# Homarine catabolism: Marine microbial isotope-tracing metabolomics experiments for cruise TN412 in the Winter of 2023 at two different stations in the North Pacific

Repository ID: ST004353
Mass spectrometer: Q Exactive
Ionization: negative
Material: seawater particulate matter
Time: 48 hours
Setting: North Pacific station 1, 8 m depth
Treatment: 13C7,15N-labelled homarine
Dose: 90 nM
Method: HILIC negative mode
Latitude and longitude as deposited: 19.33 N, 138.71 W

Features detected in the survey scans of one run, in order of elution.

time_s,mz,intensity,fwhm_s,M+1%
700,137.035,3.5e4,16,-
701,154.062,1.4e5,13,-
701,103.998,1.3e5,17,-
701,110.035,6.3e4,22,-
701,283.630,3.5e4,19,-
701,114.935,3.0e4,18,-
702,95.975,2.8e5,11,-
702,174.954,1.5e5,10,-
702,121.029,1.3e5,22,-
702,194.940,1.1e5,11,-
702,156.943,1.1e5,21,-
702,82.029,7.2e4,9,-
702,288.910,5.2e4,9,-
702,116.949,4.9e4,12,-
702,128.034,3.5e4,6,-
702,136.936,3.2e4,8,-
703,116.928,2.6e5,50,-
703,173.957,2.4e5,10,-
703,232.925,2.1e5,9,-
703,210.932,2.1e5,10,-
703,61.115,1.8e5,22,-
703,286.912,1.5e5,8,-
703,194.906,1.4e5,14,-
703,212.938,1.1e5,9,-
703,78.966,1.0e5,10,-
703,155.946,9.7e4,10,-
703,310.902,8.5e4,8,-
703,170.996,8.3e4,8,-
703,209.934,5.4e4,12,-
703,152.970,4.9e4,20,-
703,123.901,4.2e4,52,-
703,211.278,3.7e4,17,-
703,212.017,3.4e4,20,-
703,143.034,3.3e4,26,-
703,187.061,3.2e4,6,-
704,134.960,2.7e5,13,-
704,96.984,8.6e4,10,-
704,237.125,8.2e4,92,-
704,292.892,7.5e4,8,-
704,235.954,5.8e4,15,-
704,192.951,4.7e4,9,-
704,212.132,4.7e4,61,-
704,150.937,4.7e4,18,-
704,124.051,4.0e4,12,-
704,143.071,4.0e4,26,-
704,199.170,3.7e4,24,-
704,117.928,3.6e4,15,-
705,107.035,2.9e5,9,-
705,71.013,2.8e5,14,-
705,96.976,2.8e5,16,-
705,83.024,2.7e5,8,-
705,165.040,1.2e5,12,-
705,145.051,1.0e5,12,-
705,61.036,8.1e4,29,-
705,61.027,6.9e4,37,-
705,136.957,5.4e4,11,-
705,134.972,5.2e4,17,-
705,252.931,4.6e4,13,-
706,105.045,1.3e5,12,-
706,159.067,9.8e4,12,-
706,118.040,8.9e4,7,-
706,122.035,7.0e4,28,-
706,142.962,4.1e4,27,-
706,125.004,3.6e4,10,-
707,167.057,3.6e4,31,-
708,91.021,1.8e5,169,-
708,135.960,3.3e4,12,-
708,72.992,3.3e4,8,-
708,173.045,3.0e4,19,-
709,268.072,3.5e4,12,-
709,79.956,7.2e4,13,-
709,126.002,5.4e4,11,-
709,61.027,5.2e4,8,-
709,151.039,5.1e4,13,-
709,127.025,4.6e4,10,-
709,214.934,4.3e4,30,-
709,61.009,3.6e4,11,-
709,107.049,3.3e4,11,-
710,130.027,5.3e4,13,-
710,174.940,3.3e4,15,-
710,162.959,3.1e4,13,-
712,61.017,1.5e5,15,-
712,101.023,8.2e4,38,-
712,222.915,3.4e4,6,-
712,166.957,2.5e4,11,-
713,211.038,5.3e4,12,-
713,135.970,3.9e4,47,-
713,138.032,3.9e4,8,-
713,192.972,2.8e4,11,-
714,156.939,3.4e4,7,-
714,173.977,3.3e4,12,-
714,187.061,3.1e4,27,-
715,214.082,1.2e5,6,-
715,178.037,8.8e4,15,-
715,111.055,5.3e4,6,-
715,138.066,4.1e4,9,-
715,137.940,3.3e4,19,-
715,123.841,2.0e4,7,-
716,206.952,4.3e4,17,-
716,256.947,3.1e4,11,-
717,215.010,3.6e4,14,-
717,157.012,3.0e4,13,-
717,191.975,2.9e4,11,-
718,82.029,9.1e4,14,-
718,97.040,4.2e4,22,-
718,124.051,4.2e4,9,-
718,280.104,3.8e4,9,-
718,239.140,3.7e4,8,-
719,99.044,3.5e4,15,-
720,186.078,4.4e4,17,-
720,93.008,4.0e4,10,-
720,174.974,3.9e4,12,-
721,249.970,8.0e4,102,-
721,134.894,4.5e4,7,-
721,191.056,3.7e4,12,-
722,99.019,3.2e4,6,-
723,289.042,2.0e5,11,20
723,68.013,1.4e5,13,-
723,123.055,1.1e5,8,-
723,82.040,9.7e4,10,-
723,95.024,8.9e4,5,-
723,133.051,8.8e4,12,-
723,122.035,7.6e4,4,-
723,195.051,6.7e4,14,-
723,127.050,4.8e4,19,-
723,66.009,4.6e4,6,-
723,167.043,4.3e4,15,-
723,121.040,4.3e4,9,-
723,387.025,3.6e4,9,-
723,211.278,3.4e4,12,-
723,61.009,3.2e4,10,-
723,225.034,3.0e4,11,-
724,145.061,3.0e5,13,10
724,276.103,2.1e5,10,-
724,93.033,1.7e5,104,-
724,535.153,1.2e5,8,29
724,329.035,1.0e5,11,-
724,270.082,6.0e4,10,-
724,256.236,5.1e4,65,-
724,557.135,4.9e4,7,-
724,406.903,4.4e4,14,-
724,369.027,3.1e4,13,-
724,123.887,2.8e4,14,-
725,61.002,1.1e5,10,-
725,146.058,5.9e4,11,-
725,275.100,5.2e4,10,-
726,289.055,2.3e5,12,13
726,61.036,6.7e4,43,-
727,347.033,5.5e4,14,-
728,609.189,5.3e4,8,-
728,167.057,2.8e4,11,-
729,61.027,6.9e4,21,-
729,377.086,6.8e4,11,-
729,147.029,3.5e4,8,-
729,116.959,3.2e4,7,-
729,331.115,2.7e4,6,-
731,249.977,2.6e5,218,-
731,404.105,6.2e4,11,-
731,363.092,9.8e4,11,-
731,82.040,8.6e4,6,-
731,81.045,8.4e4,32,-
731,131.045,6.0e4,12,-
731,189.078,4.7e4,21,-
731,149.067,4.3e4,9,-
731,283.629,3.8e4,26,-
731,113.035,2.9e4,5,-
732,65.997,5.5e4,5,-
733,91.029,2.9e5,5,-
733,132.056,2.3e5,5,-
733,92.024,1.5e5,5,-
733,145.051,1.4e5,5,-
733,120.056,1.3e5,5,-
733,136.051,1.1e5,5,-
733,121.051,1.1e5,4,-
733,123.055,1.0e5,8,-
733,148.051,9.9e4,6,-
733,130.040,9.6e4,4,-
733,134.035,9.5e4,14,-
733,157.051,8.6e4,4,-
733,122.035,8.3e4,18,-
733,173.045,7.2e4,21,-
733,162.067,6.4e4,13,-
733,107.024,6.1e4,6,-
733,385.061,5.2e4,10,-
733,138.066,5.1e4,6,-
733,111.055,5.1e4,5,-
733,198.078,3.5e4,20,-
733,111.019,3.4e4,6,-
733,114.019,3.3e4,31,-
733,137.035,3.3e4,11,-
733,99.044,2.3e4,6,-
733,160.051,2.0e4,6,-
734,214.081,1.5e5,75,-
734,118.040,1.1e5,9,-
734,363.079,6.8e4,12,-
734,147.067,6.7e4,28,-
734,84.008,5.6e4,58,-
734,186.078,4.9e4,37,-
734,141.966,3.7e4,34,-
734,134.894,3.7e4,9,-
